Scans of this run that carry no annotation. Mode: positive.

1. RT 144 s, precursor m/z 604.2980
(70.0317, 2668)
(116.0436, 1909)
(120.0543, 1556)
(129.0770, 2585)
(136.0511, 7012)
(155.0587, 1873)
(169.1124, 7432)
(183.1289, 1650)
(197.1098, 7266)
(227.0864, 9102)
(229.1014, 1710)
(233.1125, 7119)
(261.1094, 10000)
(262.1123, 1920)
(326.1610, 8608)
(327.1640, 2040)
(342.1715, 1654)
(360.1834, 3608)
(441.2286, 2487)
(489.2302, 6963)
(490.2338, 2389)
(604.2967, 4011)

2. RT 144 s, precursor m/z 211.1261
(70.0318, 2666)
(86.0656, 1931)
(98.0303, 1614)
(114.0639, 1094)
(137.0470, 513)
(138.1033, 4541)
(153.0434, 1703)
(154.0509, 10000)
(155.0556, 793)
(155.1314, 1414)
(183.1293, 2502)
(211.1265, 3105)

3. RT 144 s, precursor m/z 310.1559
(70.0316, 3025)
(84.0496, 1912)
(86.0657, 796)
(104.0246, 2678)
(110.0435, 666)
(120.0544, 3281)
(129.0769, 3867)
(130.0612, 2622)
(147.0895, 4597)
(209.1113, 492)
(217.1166, 3843)
(218.1201, 594)
(226.1387, 1782)
(244.1506, 10000)
(245.1138, 1123)
(245.1533, 1107)
(300.1605, 1122)

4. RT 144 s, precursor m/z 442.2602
(70.0316, 2871)
(84.0132, 2925)
(86.0656, 5107)
(102.0262, 2957)
(110.0436, 7139)
(116.0439, 2827)
(120.0544, 1842)
(127.0611, 2661)
(129.0768, 8008)
(140.0468, 3323)
(155.0590, 3301)
(156.0551, 2074)
(173.0712, 10000)
(176.0976, 1686)
(181.0408, 2849)
(186.1040, 3215)
(199.0528, 2058)
(203.0845, 3643)
(217.0649, 3811)
(227.0498, 1995)
(235.1027, 2981)
(245.0620, 3611)

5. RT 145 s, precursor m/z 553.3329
(70.0317, 1122)
(86.0654, 465)
(120.0545, 529)
(129.0768, 580)
(130.0249, 582)
(147.0530, 2668)
(155.0590, 534)
(169.1125, 600)
(183.1292, 2118)
(197.1098, 524)
(211.1265, 2976)
(212.1295, 425)
(227.0860, 778)
(244.1140, 10000)
(245.1166, 1526)
(553.3318, 697)

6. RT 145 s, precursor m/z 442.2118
(70.0315, 2120)
(84.0130, 3022)
(86.0654, 5190)
(102.0262, 3452)
(110.0435, 7568)
(116.0438, 3979)
(127.0613, 2145)
(129.0768, 6641)
(140.0464, 3901)
(155.0588, 4141)
(156.0553, 2188)
(173.0712, 10000)
(181.0406, 2637)
(185.0721, 2164)
(186.1037, 3169)
(199.0527, 2384)
(203.0842, 6719)
(217.0649, 5083)
(227.0501, 2351)
(235.1023, 3948)
(245.0616, 5405)
(253.1145, 2744)

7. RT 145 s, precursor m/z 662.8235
(110.0435, 3108)
(116.0439, 1871)
(129.0768, 1511)
(140.0466, 1088)
(155.0589, 1069)
(156.0550, 1021)
(168.0441, 993)
(185.0725, 1074)
(203.0845, 7324)
(231.0814, 4426)
(235.1036, 1655)
(244.1135, 1213)
(245.0615, 2527)
(253.1146, 2534)
(326.1603, 1057)
(346.1149, 3086)
(475.1636, 1769)
(547.7747, 903)
(605.2914, 2479)
(605.7904, 1597)
(622.3297, 911)
(662.8226, 10000)

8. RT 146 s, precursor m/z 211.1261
(70.0317, 4199)
(86.0653, 1940)
(98.0309, 1888)
(111.9996, 425)
(114.0642, 2021)
(127.0603, 463)
(137.0461, 656)
(138.1035, 4707)
(153.0429, 1821)
(154.0510, 10000)
(155.0570, 584)
(155.1319, 1548)
(166.1005, 627)
(183.1292, 2654)
(194.0981, 535)
(211.1264, 3953)

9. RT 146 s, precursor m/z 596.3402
(70.0317, 810)
(127.0612, 4456)
(155.0590, 10000)
(156.0617, 1027)
(169.1124, 2179)
(175.0877, 616)
(183.1295, 1011)
(197.1099, 1727)
(212.0856, 611)
(226.1386, 1616)
(240.1555, 674)
(250.1404, 1072)
(254.1355, 2771)
(268.1522, 789)
(272.1473, 4558)
(273.1506, 775)
(325.1767, 1261)
(329.1718, 3962)
(330.1748, 843)
(493.3097, 769)
(521.3047, 1188)
(596.3391, 3450)

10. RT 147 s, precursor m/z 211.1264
(70.0318, 6343)
(72.0111, 662)
(86.0657, 2073)
(98.0306, 2229)
(110.0344, 476)
(111.9998, 663)
(114.0642, 3381)
(126.0542, 402)
(127.0610, 700)
(137.0463, 528)
(138.1032, 6748)
(153.0433, 2040)
(154.0509, 10000)
(155.0564, 748)
(155.1315, 1863)
(166.1010, 1328)
(183.1294, 2961)
(194.0985, 895)
(211.1265, 6763)

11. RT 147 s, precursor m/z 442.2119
(70.0316, 1639)
(84.0495, 1069)
(86.0655, 2666)
(110.0433, 2729)
(116.0437, 1440)
(120.0544, 10000)
(121.0575, 933)
(127.0613, 2900)
(129.0769, 3459)
(136.0511, 1028)
(148.0370, 806)
(155.0590, 5151)
(173.0712, 1000)
(183.1294, 1910)
(186.1044, 1219)
(211.1263, 1880)
(215.1217, 1552)
(226.1386, 1031)
(229.1383, 1823)
(235.0977, 916)
(267.1360, 2344)
(295.1182, 1246)

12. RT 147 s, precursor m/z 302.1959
(84.0496, 616)
(86.0655, 10000)
(87.0691, 449)
(110.0429, 712)
(120.0547, 1046)
(129.0762, 691)
(132.0766, 928)
(143.0939, 9214)
(144.0967, 690)

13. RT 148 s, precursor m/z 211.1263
(70.0316, 7759)
(72.0116, 1458)
(86.0662, 1445)
(98.0306, 1986)
(110.0324, 629)
(114.0644, 4851)
(126.0529, 479)
(127.0600, 809)
(137.0454, 496)
(138.1032, 7583)
(139.1070, 486)
(153.0435, 1841)
(154.0507, 10000)
(155.0557, 755)
(155.1318, 1594)
(166.1013, 1593)
(183.1293, 3311)
(194.0990, 1002)
(211.1262, 6929)

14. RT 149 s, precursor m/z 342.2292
(70.0317, 7041)
(84.0493, 771)
(86.0655, 7900)
(110.0434, 1137)
(120.0536, 1037)
(129.0770, 1149)
(132.0774, 620)
(183.1292, 9985)
(184.1324, 755)
(187.1245, 691)
(199.1617, 1069)
(211.1267, 1170)
(229.1388, 10000)
(230.1412, 927)
(245.1706, 905)

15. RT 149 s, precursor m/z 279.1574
(86.0657, 1017)
(103.0255, 1165)
(120.0544, 10000)
(121.0576, 712)

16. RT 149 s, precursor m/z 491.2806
(70.0317, 3811)
(86.0292, 942)
(86.0655, 2119)
(110.0436, 961)
(120.0543, 2720)
(129.0770, 1656)
(143.0578, 1221)
(166.0647, 1226)
(169.1122, 1998)
(171.0554, 1969)
(181.0770, 1305)
(183.1294, 4812)
(197.1098, 2050)
(201.1047, 2554)
(209.0749, 883)
(211.1266, 2136)
(263.1251, 10000)
(264.1282, 2261)
(279.1209, 4158)
(280.1243, 1016)
(288.1430, 1473)
(392.2099, 1293)

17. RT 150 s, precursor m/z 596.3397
(70.0317, 1232)
(86.0657, 818)
(120.0542, 752)
(127.0610, 4744)
(129.0766, 1057)
(155.0590, 10000)
(156.0605, 1019)
(169.1124, 2209)
(183.1293, 1299)
(197.1096, 1676)
(226.1387, 1573)
(240.1552, 627)
(250.1408, 1061)
(254.1355, 2549)
(268.1519, 833)
(272.1475, 3777)
(273.1507, 751)
(325.1770, 1035)
(329.1718, 3062)
(493.3090, 644)
(521.3046, 869)
(596.3403, 2494)

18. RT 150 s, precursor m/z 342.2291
(70.0317, 7979)
(84.0494, 843)
(86.0656, 6665)
(110.0432, 1322)
(120.0542, 1246)
(129.0767, 1431)
(132.0764, 728)
(183.1291, 10000)
(184.1317, 723)
(187.1243, 828)
(199.1615, 807)
(211.1256, 988)
(229.1384, 6704)
(230.1425, 606)
(245.1700, 963)

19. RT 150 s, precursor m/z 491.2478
(70.0317, 2356)
(72.0477, 578)
(86.0654, 912)
(110.0434, 616)
(120.0542, 1196)
(129.0769, 838)
(143.0576, 569)
(156.0544, 753)
(166.0647, 1026)
(169.1120, 690)
(171.0551, 918)
(181.0771, 818)
(183.1292, 1760)
(197.1097, 754)
(201.1049, 2153)
(209.0745, 670)
(211.1265, 797)
(229.1020, 632)
(263.1249, 10000)
(264.1280, 2186)
(279.1210, 1400)
(288.1429, 754)

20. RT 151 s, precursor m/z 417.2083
(70.0317, 1774)
(84.0496, 533)
(86.0656, 1578)
(110.0435, 668)
(113.0438, 622)
(116.0437, 792)
(120.0544, 2505)
(127.0611, 5918)
(128.0639, 452)
(129.0768, 1171)
(136.0514, 474)
(143.0942, 720)
(155.0588, 5410)
(156.0599, 651)
(169.1129, 442)
(171.0553, 615)
(183.1288, 734)
(211.1266, 10000)
(212.1295, 449)
(217.1171, 626)
(229.1380, 1566)
(302.1571, 482)

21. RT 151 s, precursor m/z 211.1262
(70.0317, 8291)
(72.0113, 1686)
(86.0654, 686)
(96.0509, 431)
(98.0308, 4236)
(110.0325, 1008)
(114.0642, 5605)
(125.0452, 450)
(126.0526, 414)
(127.0611, 1204)
(137.0466, 499)
(138.1035, 9453)
(139.1067, 496)
(153.0433, 1272)
(154.0511, 7212)
(155.1317, 1304)
(166.1009, 687)
(167.1324, 691)
(183.1290, 3728)
(194.0986, 1090)
(209.1101, 538)
(211.1266, 10000)

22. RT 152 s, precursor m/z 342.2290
(70.0318, 6240)
(72.0477, 970)
(84.0496, 2141)
(86.0654, 10000)
(110.0434, 2450)
(120.0541, 2042)
(129.0770, 2368)
(132.0769, 1038)
(142.0995, 876)
(152.0842, 569)
(175.0987, 736)
(183.1294, 7681)
(184.1327, 776)
(185.1445, 2195)
(187.1242, 839)
(197.1092, 560)
(211.1260, 1055)
(215.1212, 563)
(229.1384, 8018)
(230.1404, 850)
(233.1339, 714)
(245.1702, 865)

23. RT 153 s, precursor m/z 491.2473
(70.0317, 6123)
(72.0477, 1122)
(86.0656, 2537)
(110.0436, 1327)
(116.0436, 2489)
(120.0544, 3130)
(127.0613, 1202)
(129.0768, 2209)
(136.0512, 6050)
(155.0591, 1619)
(166.0650, 1185)
(169.1122, 1331)
(183.1295, 6030)
(201.1051, 2783)
(211.1263, 5444)
(217.1163, 1323)
(229.1382, 3145)
(233.1126, 8179)
(261.1091, 3589)
(263.1252, 10000)
(264.1279, 2302)
(279.1212, 2830)

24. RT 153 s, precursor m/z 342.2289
(70.0317, 4133)
(72.0478, 435)
(84.0496, 829)
(86.0654, 3860)
(110.0434, 1035)
(120.0543, 1046)
(129.0770, 1088)
(132.0768, 452)
(183.1288, 2754)
(185.1442, 596)
(211.1269, 521)
(229.1383, 10000)
(230.1412, 938)

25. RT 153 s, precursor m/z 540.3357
(70.0317, 1870)
(86.0655, 2023)
(110.0432, 765)
(120.0542, 1163)
(126.0293, 1260)
(127.0612, 1116)
(129.0767, 1665)
(136.0509, 847)
(143.0937, 989)
(155.0586, 1831)
(183.1293, 6450)
(184.1322, 825)
(195.0940, 933)
(211.1267, 5908)
(212.1291, 940)
(215.1221, 938)
(233.1334, 880)
(308.1857, 1733)
(312.1817, 755)
(330.1925, 3450)
(427.2494, 10000)
(428.2523, 3179)

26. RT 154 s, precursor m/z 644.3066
(70.0317, 4534)
(86.0654, 4202)
(110.0436, 2664)
(120.0544, 3765)
(125.0451, 5757)
(127.0611, 4436)
(129.0771, 6499)
(136.0510, 3022)
(155.0590, 6436)
(159.0695, 5474)
(171.0557, 3469)
(183.1297, 2783)
(226.1028, 3223)
(229.1393, 2612)
(244.0775, 2981)
(244.1140, 3235)
(256.1299, 10000)
(284.1262, 7100)
(399.1595, 7021)
(641.3632, 3438)
(642.3600, 2522)
(644.3038, 5234)

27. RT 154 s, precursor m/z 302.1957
(70.0316, 2490)
(84.0136, 641)
(84.0492, 2057)
(86.0654, 10000)
(87.0685, 447)
(103.0261, 597)
(110.0438, 2068)
(120.0546, 3508)
(121.0567, 457)
(129.0772, 2029)
(130.0406, 480)
(132.0791, 452)
(136.0505, 668)
(140.0569, 468)
(141.0784, 612)
(143.0941, 5815)
(144.0577, 595)
(144.0966, 453)
(159.0672, 490)
(170.0392, 460)
(183.1298, 716)
(212.0864, 792)

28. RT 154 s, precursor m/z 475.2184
(70.0317, 2100)
(86.0656, 894)
(104.0244, 518)
(110.0435, 500)
(120.0545, 869)
(129.0766, 851)
(143.0943, 408)
(153.0430, 606)
(155.0589, 480)
(159.0365, 507)
(171.0555, 4458)
(172.0591, 491)
(183.1295, 773)
(219.0628, 2056)
(229.1386, 10000)
(230.1415, 1768)
(302.1590, 412)

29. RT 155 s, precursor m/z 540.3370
(70.0318, 1338)
(86.0656, 1422)
(98.0308, 756)
(120.0541, 607)
(126.0294, 1119)
(129.0767, 768)
(155.0590, 493)
(183.1294, 5962)
(184.1324, 800)
(195.0940, 915)
(211.1267, 5342)
(212.1293, 775)
(215.1219, 433)
(233.1336, 804)
(308.1860, 1700)
(312.1813, 833)
(326.1966, 496)
(330.1924, 3354)
(331.1956, 662)
(427.2496, 10000)
(428.2530, 2935)
(540.3364, 632)

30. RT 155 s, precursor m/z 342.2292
(70.0317, 5078)
(72.0476, 746)
(84.0494, 589)
(86.0656, 6206)
(110.0434, 944)
(120.0542, 784)
(129.0771, 680)
(132.0771, 737)
(183.1292, 3625)
(185.1448, 2299)
(211.1267, 667)
(229.1383, 10000)
(230.1424, 984)
(245.1697, 581)

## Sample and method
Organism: Paenibacillus
Acquired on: impact HD
This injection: time: 48 h; material: bacterial culture extract; medium: Nutrient Broth
Title: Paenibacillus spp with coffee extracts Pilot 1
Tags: Paenibacillus, Coffee
MassIVE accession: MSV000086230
